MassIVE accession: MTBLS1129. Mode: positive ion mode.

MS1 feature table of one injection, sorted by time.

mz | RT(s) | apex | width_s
272.967 | 36 | 9.2e3 | 3
374.026 | 36 | 7.8e3 | 2
117.519 | 36 | 7.3e3 | 3
239.009 | 36 | 5.0e3 | 2
311.030 | 36 | 4.2e3 | 2
443.187 | 36 | 4.0e3 | 3
108.513 | 36 | 3.3e3 | 1
126.523 | 36 | 3.1e3 | 3
350.953 | 37 | 4.0e3 | 2
206.137 | 37 | 3.3e3 | 3
130.015 | 38 | 3.2e3 | 4
130.018 | 39 | 3.6e3 | 3
229.152 | 39 | 4.1e3 | 4
218.980 | 40 | 3.1e3 | 8
282.119 | 41 | 5.2e3 | 3
273.038 | 41 | 7.4e3 | 4
255.003 | 41 | 6.5e3 | 7
250.025 | 41 | 5.3e3 | 3
236.992 | 41 | 2.6e4 | 3
130.049 | 41 | 1.2e4 | 4
136.014 | 41 | 1.2e4 | 3
158.154 | 41 | 1.1e4 | 4
320.945 | 41 | 5.3e3 | 4
227.035 | 41 | 5.1e3 | 3
296.028 | 41 | 5.1e3 | 3
278.020 | 41 | 3.9e3 | 3
125.516 | 41 | 3.2e3 | 3
257.059 | 42 | 3.4e3 | 4
348.069 | 42 | 1.0e4 | 4
248.149 | 43 | 7.0e3 | 7
182.985 | 43 | 3.1e3 | 15
357.077 | 44 | 3.3e3 | 23
274.965 | 44 | 3.4e3 | 8
112.978 | 44 | 3.3e3 | 12
141.958 | 45 | 2.0e4 | 116
298.044 | 45 | 5.2e3 | 5
220.023 | 45 | 1.1e4 | 14
159.968 | 46 | 1.5e4 | 95
257.979 | 46 | 1.1e4 | 12
255.000 | 46 | 4.7e3 | 3
204.045 | 47 | 3.5e3 | 6
257.975 | 47 | 1.1e4 | 6
206.048 | 48 | 2.2e4 | 5
274.965 | 48 | 3.9e3 | 4
159.027 | 49 | 6.0e3 | 4
173.000 | 49 | 4.7e3 | 61
231.907 | 49 | 3.5e3 | 4
258.130 | 50 | 4.7e3 | 13
181.025 | 50 | 6.0e3 | 3
412.982 | 51 | 4.9e3 | 6
388.067 | 51 | 4.3e3 | 6
171.534 | 51 | 9.2e3 | 6
346.019 | 51 | 6.1e3 | 6
162.528 | 51 | 5.6e3 | 6
347.038 | 51 | 4.8e3 | 6
152.056 | 51 | 3.7e3 | 9
113.034 | 51 | 1.6e4 | 5
313.052 | 51 | 8.7e3 | 5
464.096 | 51 | 4.4e3 | 3
380.992 | 51 | 3.5e3 | 6
251.084 | 52 | 4.8e3 | 4
301.075 | 52 | 3.3e3 | 7
95.049 | 52 | 1.5e4 | 5
91.054 | 52 | 1.1e4 | 4
121.064 | 52 | 3.5e3 | 4
283.024 | 53 | 9.1e3 | 5
204.061 | 53 | 6.9e3 | 4
401.101 | 53 | 4.5e3 | 3
349.985 | 53 | 6.2e3 | 4
317.998 | 53 | 5.6e3 | 4
220.026 | 53 | 1.1e4 | 3
250.080 | 54 | 3.4e3 | 10
344.057 | 56 | 4.9e3 | 6
216.053 | 56 | 1.5e4 | 3
360.022 | 56 | 4.4e3 | 5
275.094 | 56 | 3.5e3 | 2
300.007 | 56 | 3.4e3 | 3
132.101 | 56 | 1.1e4 | 3
86.096 | 56 | 9.4e3 | 3
205.063 | 56 | 7.9e3 | 4
322.076 | 56 | 5.6e3 | 6
231.907 | 57 | 3.7e3 | 5
248.149 | 57 | 4.4e3 | 7
236.070 | 58 | 1.8e4 | 2
257.979 | 58 | 1.3e4 | 8
272.936 | 58 | 3.7e3 | 5
357.082 | 58 | 3.3e3 | 4
239.966 | 58 | 4.0e3 | 15
274.965 | 59 | 4.2e3 | 9
86.096 | 61 | 1.8e4 | 3
343.065 | 61 | 3.4e3 | 4
268.020 | 61 | 3.2e3 | 2
275.090 | 61 | 1.1e4 | 4
347.150 | 61 | 8.4e3 | 3
300.007 | 61 | 8.3e3 | 4
301.144 | 61 | 7.4e3 | 2
234.065 | 61 | 7.1e3 | 3
359.042 | 61 | 6.4e3 | 4
319.153 | 61 | 5.5e3 | 3
292.083 | 61 | 5.3e3 | 4
200.076 | 61 | 5.0e3 | 4
327.053 | 61 | 4.8e3 | 4
318.019 | 61 | 4.7e3 | 4
470.184 | 61 | 4.6e3 | 2
432.238 | 61 | 4.5e3 | 2
217.059 | 61 | 3.4e3 | 4
385.096 | 61 | 3.3e3 | 2
399.112 | 61 | 3.3e3 | 2
88.953 | 61 | 2.3e4 | 2
198.941 | 61 | 1.5e4 | 1
141.000 | 61 | 1.5e4 | 52
188.920 | 61 | 1.3e4 | 1
77.038 | 61 | 1.1e4 | 1
318.877 | 61 | 1.1e4 | 2
231.910 | 61 | 9.0e3 | 2
100.113 | 61 | 8.3e3 | 2
297.924 | 61 | 7.6e3 | 2
101.950 | 61 | 3.1e3 | 62
360.182 | 62 | 3.3e3 | 3
339.080 | 63 | 7.7e3 | 3
158.961 | 64 | 6.4e3 | 32
258.130 | 64 | 3.9e3 | 5
307.085 | 64 | 3.2e3 | 6
254.997 | 65 | 4.5e3 | 5
239.966 | 65 | 4.2e3 | 3
231.907 | 65 | 4.8e3 | 5
257.979 | 68 | 1.3e4 | 8
357.077 | 69 | 3.6e3 | 10
231.910 | 69 | 4.4e3 | 5
282.903 | 70 | 3.1e3 | 8
257.975 | 72 | 1.5e4 | 6
272.933 | 72 | 4.7e3 | 9
241.999 | 73 | 3.3e3 | 4
215.092 | 73 | 7.4e3 | 135
145.001 | 75 | 6.2e3 | 87
289.926 | 75 | 7.0e3 | 72
290.086 | 75 | 7.1e3 | 5
279.910 | 76 | 3.3e3 | 73
136.062 | 76 | 1.2e4 | 5
254.997 | 76 | 4.7e3 | 16
185.559 | 76 | 4.5e3 | 67
257.979 | 77 | 1.5e4 | 8
263.928 | 78 | 3.4e3 | 47
218.148 | 79 | 1.0e4 | 2
308.956 | 79 | 4.0e3 | 24
130.967 | 79 | 1.2e4 | 86
218.151 | 80 | 1.1e4 | 11
130.016 | 80 | 4.6e3 | 96
241.999 | 81 | 3.1e3 | 15
236.992 | 82 | 3.2e3 | 2
236.070 | 84 | 2.6e4 | 43
110.008 | 84 | 1.7e4 | 78
274.965 | 85 | 5.4e3 | 36
272.933 | 85 | 4.7e3 | 5
272.936 | 86 | 4.4e3 | 5
231.907 | 88 | 5.3e3 | 5
237.989 | 89 | 3.6e3 | 7
482.997 | 90 | 4.1e3 | 6
306.082 | 90 | 3.8e3 | 6
220.999 | 90 | 1.4e4 | 6
152.056 | 90 | 9.8e3 | 6
306.078 | 90 | 4.0e3 | 3
159.027 | 90 | 1.2e4 | 7
119.035 | 90 | 4.2e3 | 6
353.040 | 91 | 2.2e4 | 6
412.077 | 91 | 7.4e3 | 6
371.050 | 91 | 6.6e3 | 6
429.065 | 91 | 6.1e3 | 6
193.003 | 91 | 4.5e3 | 7
269.089 | 91 | 4.2e3 | 4
88.953 | 91 | 2.5e4 | 1
198.941 | 91 | 1.5e4 | 1
188.921 | 91 | 1.2e4 | 2
299.047 | 91 | 1.2e4 | 1
318.877 | 91 | 1.2e4 | 2
77.039 | 91 | 1.1e4 | 2
88.023 | 91 | 8.8e3 | 2
100.113 | 91 | 8.8e3 | 1
231.908 | 91 | 8.8e3 | 16
350.833 | 91 | 8.5e3 | 1
297.922 | 91 | 6.5e3 | 1
467.024 | 91 | 5.1e3 | 2
458.858 | 91 | 3.9e3 | 2
428.003 | 91 | 3.8e3 | 2
464.809 | 91 | 3.1e3 | 2
258.130 | 92 | 4.1e3 | 11
158.028 | 95 | 2.2e4 | 212
272.936 | 96 | 4.7e3 | 4
279.092 | 98 | 6.4e3 | 12
272.933 | 100 | 4.8e3 | 2
147.989 | 101 | 3.7e3 | 95
157.103 | 101 | 5.1e3 | 4
282.903 | 102 | 3.1e3 | 3
204.045 | 103 | 4.8e3 | 58
338.948 | 103 | 4.3e3 | 51
272.936 | 103 | 5.0e3 | 6
263.928 | 103 | 3.4e3 | 2
290.944 | 103 | 1.5e4 | 54
108.537 | 103 | 5.9e3 | 50
258.979 | 103 | 3.2e3 | 54
